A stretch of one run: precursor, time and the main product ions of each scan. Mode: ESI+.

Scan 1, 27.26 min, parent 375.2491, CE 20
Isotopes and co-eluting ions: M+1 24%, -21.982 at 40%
375.248 <100>
209.092 <28>
172.887 <23>
170.867 <19>
232.860 <6>
172.819 <5>
330.786 <5>

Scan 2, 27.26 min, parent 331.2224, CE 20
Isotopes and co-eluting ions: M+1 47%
331.222 <100>
133.910 <79>
130.979 <64>
198.934 <46>
57.070 <30>
241.957 <28>
231.742 <13>

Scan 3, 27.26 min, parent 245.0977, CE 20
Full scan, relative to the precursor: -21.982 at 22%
57.070 <100>
71.084 <94>
150.935 <38>
86.599 <18>
154.297 <18>

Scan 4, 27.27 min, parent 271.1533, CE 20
41.040 <100>
132.925 <88>
254.250 <48>
47.072 <18>

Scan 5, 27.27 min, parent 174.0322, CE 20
56.964 <100>
117.380 <24>
136.873 <24>

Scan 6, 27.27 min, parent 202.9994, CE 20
53.868 <100>
88.431 <100>
120.053 <100>
127.752 <100>

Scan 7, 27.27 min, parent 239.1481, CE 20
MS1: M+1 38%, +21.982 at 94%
45.033 <100>
73.029 <59>
89.059 <42>
56.965 <36>
56.944 <19>
194.965 <19>
89.087 <18>
177.005 <8>

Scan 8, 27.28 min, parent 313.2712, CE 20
112.969 <100>
120.953 <89>
46.065 <85>
250.952 <81>
158.971 <74>
95.084 <45>
127.887 <38>
149.036 <19>
199.085 <19>
309.860 <19>

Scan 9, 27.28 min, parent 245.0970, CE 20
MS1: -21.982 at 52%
43.054 <100>
72.936 <69>
185.950 <56>
83.529 <19>
126.670 <19>

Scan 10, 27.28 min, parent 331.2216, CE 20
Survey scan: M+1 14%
57.069 <100>
168.925 <50>
331.223 <49>
55.934 <47>
72.938 <35>
42.040 <34>
43.053 <29>
72.089 <25>
227.953 <23>
61.039 <20>
63.045 <20>
178.919 <19>
174.042 <18>
209.961 <17>
186.933 <16>
198.964 <14>
273.143 <8>
156.995 <5>
204.135 <5>
235.784 <5>
298.055 <5>
316.303 <5>

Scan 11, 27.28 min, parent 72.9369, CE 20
55.936 <100>
65.264 <20>

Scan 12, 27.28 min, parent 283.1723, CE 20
45.034 <100>
83.084 <70>
107.085 <59>
57.073 <50>
89.058 <44>
46.037 <41>
73.029 <37>
234.900 <32>
97.098 <32>
242.248 <23>
80.645 <8>
230.137 <8>

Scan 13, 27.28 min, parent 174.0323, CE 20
64.978 <100>
100.099 <100>

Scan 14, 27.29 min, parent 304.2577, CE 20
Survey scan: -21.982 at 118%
182.036 <100>
102.956 <79>
115.953 <60>
264.033 <21>

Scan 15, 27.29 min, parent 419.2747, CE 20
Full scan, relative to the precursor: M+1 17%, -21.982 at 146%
419.274 <100>
379.020 <41>
393.813 <40>
73.079 <38>
149.025 <33>
218.867 <28>
201.876 <9>
246.256 <9>
274.051 <9>
374.415 <9>
412.923 <9>

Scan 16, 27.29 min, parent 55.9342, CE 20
55.934 <100>

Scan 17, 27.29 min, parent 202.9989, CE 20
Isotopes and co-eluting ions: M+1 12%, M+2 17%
59.049 <100>
40.970 <42>
56.942 <31>
136.884 <11>

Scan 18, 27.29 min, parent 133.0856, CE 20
51.990 <100>
119.435 <100>

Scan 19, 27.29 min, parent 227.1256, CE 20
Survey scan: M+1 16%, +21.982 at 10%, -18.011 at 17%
45.033 <100>
53.038 <41>
54.124 <9>
64.374 <9>
130.664 <9>
138.833 <9>

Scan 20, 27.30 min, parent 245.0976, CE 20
57.070 <100>
107.049 <75>
128.022 <63>
61.186 <17>
85.479 <17>
207.581 <17>

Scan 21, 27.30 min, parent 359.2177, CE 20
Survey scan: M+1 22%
43.054 <100>
122.081 <59>
282.705 <15>

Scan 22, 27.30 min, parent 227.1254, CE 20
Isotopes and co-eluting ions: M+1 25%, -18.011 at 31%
91.052 <100>
45.033 <71>
46.064 <68>
56.963 <58>
134.097 <36>

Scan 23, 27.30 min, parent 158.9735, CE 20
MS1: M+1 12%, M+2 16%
57.942 <100>
49.901 <20>
59.496 <20>
106.423 <20>
110.368 <20>
114.338 <20>
156.476 <20>

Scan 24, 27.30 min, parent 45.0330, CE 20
43.305 <100>

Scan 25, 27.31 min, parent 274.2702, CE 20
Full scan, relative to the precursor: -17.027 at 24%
120.912 <100>
56.942 <77>
274.269 <63>
203.687 <57>

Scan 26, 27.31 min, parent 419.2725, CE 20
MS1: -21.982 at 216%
419.269 <100>
345.852 <85>
376.888 <68>
317.307 <26>
382.216 <26>

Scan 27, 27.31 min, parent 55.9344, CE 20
55.934 <100>
44.393 <9>

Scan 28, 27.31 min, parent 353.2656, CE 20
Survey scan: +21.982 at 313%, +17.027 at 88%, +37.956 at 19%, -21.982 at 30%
153.036 <100>
46.065 <98>
227.935 <94>
145.100 <90>
45.032 <88>
71.085 <85>
121.063 <58>
116.929 <50>
353.263 <17>

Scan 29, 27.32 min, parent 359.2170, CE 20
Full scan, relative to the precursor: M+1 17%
57.069 <100>
359.217 <58>
295.899 <29>
137.949 <11>

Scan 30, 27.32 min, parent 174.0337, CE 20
44.068 <100>
115.872 <100>
132.128 <100>
152.988 <100>

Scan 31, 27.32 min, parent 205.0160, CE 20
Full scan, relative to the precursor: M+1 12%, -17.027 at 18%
187.021 <100>
102.969 <83>
50.523 <25>
61.817 <25>

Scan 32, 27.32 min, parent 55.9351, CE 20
55.936 <100>
46.182 <10>

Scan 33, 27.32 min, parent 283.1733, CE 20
45.034 <100>
57.070 <67>
55.054 <46>
45.041 <42>
71.085 <42>
162.999 <24>
269.922 <24>
44.828 <7>
53.403 <7>
58.812 <7>
145.857 <7>
230.061 <7>
232.278 <7>
264.294 <7>

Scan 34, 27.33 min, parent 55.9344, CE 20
55.934 <100>
44.609 <13>

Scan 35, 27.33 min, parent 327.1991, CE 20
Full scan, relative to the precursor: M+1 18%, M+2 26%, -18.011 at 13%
45.034 <100>
46.064 <77>
60.042 <77>
236.994 <63>
239.141 <62>
130.016 <60>

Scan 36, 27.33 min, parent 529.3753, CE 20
403.249 <100>
149.920 <24>
199.247 <24>
363.762 <24>
488.007 <24>

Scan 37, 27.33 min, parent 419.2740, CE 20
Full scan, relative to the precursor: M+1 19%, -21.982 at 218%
43.055 <100>
419.273 <61>
55.041 <17>
356.437 <17>

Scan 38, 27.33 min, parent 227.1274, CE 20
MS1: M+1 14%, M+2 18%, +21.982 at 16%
56.964 <100>
149.059 <16>
167.122 <16>
207.117 <16>
214.177 <16>

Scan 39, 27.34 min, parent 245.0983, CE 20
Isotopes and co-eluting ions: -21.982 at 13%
57.070 <100>
71.086 <52>
156.091 <52>
58.066 <51>
41.038 <49>
149.926 <47>
245.098 <46>
58.073 <29>

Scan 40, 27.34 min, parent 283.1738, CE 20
69.069 <100>
57.070 <48>
44.013 <39>
248.243 <39>
151.923 <34>
44.057 <32>
73.029 <32>
133.084 <27>
76.872 <7>
176.203 <7>

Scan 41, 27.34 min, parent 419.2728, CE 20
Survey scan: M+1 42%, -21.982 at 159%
419.271 <100>
341.252 <56>
199.092 <39>
112.860 <16>
201.240 <16>
278.293 <16>

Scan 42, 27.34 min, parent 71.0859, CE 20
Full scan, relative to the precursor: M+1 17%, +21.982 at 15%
55.935 <100>
46.194 <18>

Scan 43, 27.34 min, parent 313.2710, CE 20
162.029 <100>
55.978 <79>
159.034 <76>
59.031 <69>
57.070 <65>
131.003 <63>
116.964 <55>
165.922 <37>
131.917 <15>

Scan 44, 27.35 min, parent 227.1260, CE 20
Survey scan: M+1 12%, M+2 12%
69.069 <100>
55.054 <96>
133.087 <92>
102.055 <18>

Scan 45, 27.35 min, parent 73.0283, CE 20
55.934 <100>
55.940 <32>

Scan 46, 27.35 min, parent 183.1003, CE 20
49.094 <100>
49.315 <100>
70.475 <100>
155.530 <100>
159.872 <100>

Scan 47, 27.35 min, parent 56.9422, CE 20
41.751 <100>
54.804 <100>

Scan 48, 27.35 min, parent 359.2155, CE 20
43.054 <100>
174.003 <73>
145.957 <48>
299.144 <35>
359.217 <33>
243.887 <25>
168.217 <11>
211.807 <11>
226.792 <11>

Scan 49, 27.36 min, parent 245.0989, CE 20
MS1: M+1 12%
106.921 <100>
41.038 <88>
187.972 <26>

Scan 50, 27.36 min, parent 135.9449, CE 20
71.929 <100>
86.883 <26>
122.405 <26>

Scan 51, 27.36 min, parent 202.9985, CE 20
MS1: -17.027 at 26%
40.970 <100>
74.952 <100>
144.998 <19>

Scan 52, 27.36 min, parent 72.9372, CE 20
54.792 <100>
66.769 <100>

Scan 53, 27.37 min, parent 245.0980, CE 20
245.095 <100>
117.955 <50>
57.068 <38>
43.053 <22>

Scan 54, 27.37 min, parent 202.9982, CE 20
56.942 <100>
75.457 <23>
104.483 <23>
147.746 <23>

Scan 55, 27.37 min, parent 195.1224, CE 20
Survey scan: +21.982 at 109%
55.980 <100>
51.875 <19>
95.957 <19>

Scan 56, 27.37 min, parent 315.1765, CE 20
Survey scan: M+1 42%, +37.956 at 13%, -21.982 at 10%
197.936 <100>
161.907 <77>
219.211 <72>
288.009 <19>

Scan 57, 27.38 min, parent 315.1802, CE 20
131.959 <100>
194.918 <48>
98.970 <34>
134.996 <18>
227.166 <18>

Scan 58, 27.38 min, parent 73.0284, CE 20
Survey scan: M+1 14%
55.934 <100>
61.817 <32>

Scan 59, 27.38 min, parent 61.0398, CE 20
43.984 <100>

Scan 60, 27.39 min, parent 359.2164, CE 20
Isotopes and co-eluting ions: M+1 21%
85.101 <100>
204.940 <89>
301.078 <62>
51.918 <16>
218.147 <16>
251.279 <16>
289.805 <16>

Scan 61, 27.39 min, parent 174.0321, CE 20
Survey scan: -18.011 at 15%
45.132 <100>
107.264 <100>
119.960 <100>
132.906 <100>
142.614 <100>
160.883 <100>

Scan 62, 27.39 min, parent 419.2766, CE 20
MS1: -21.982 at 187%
419.273 <100>
90.946 <48>
295.840 <46>
264.893 <31>
115.072 <8>
275.959 <8>

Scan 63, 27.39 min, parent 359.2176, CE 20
359.220 <100>
336.106 <39>
230.961 <38>
117.957 <31>
191.245 <8>

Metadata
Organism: Homo sapiens
Acquired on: Bruker TIMS tof MS
Study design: Evaluates filter aided sample preparation (FASP) as a way to isolate both protein and metabolite fractions from one urine sample. Metabolite profiles of FASP filtrate and FASP residue (concentrate) are compared with untreated raw urine by LC-MS.
This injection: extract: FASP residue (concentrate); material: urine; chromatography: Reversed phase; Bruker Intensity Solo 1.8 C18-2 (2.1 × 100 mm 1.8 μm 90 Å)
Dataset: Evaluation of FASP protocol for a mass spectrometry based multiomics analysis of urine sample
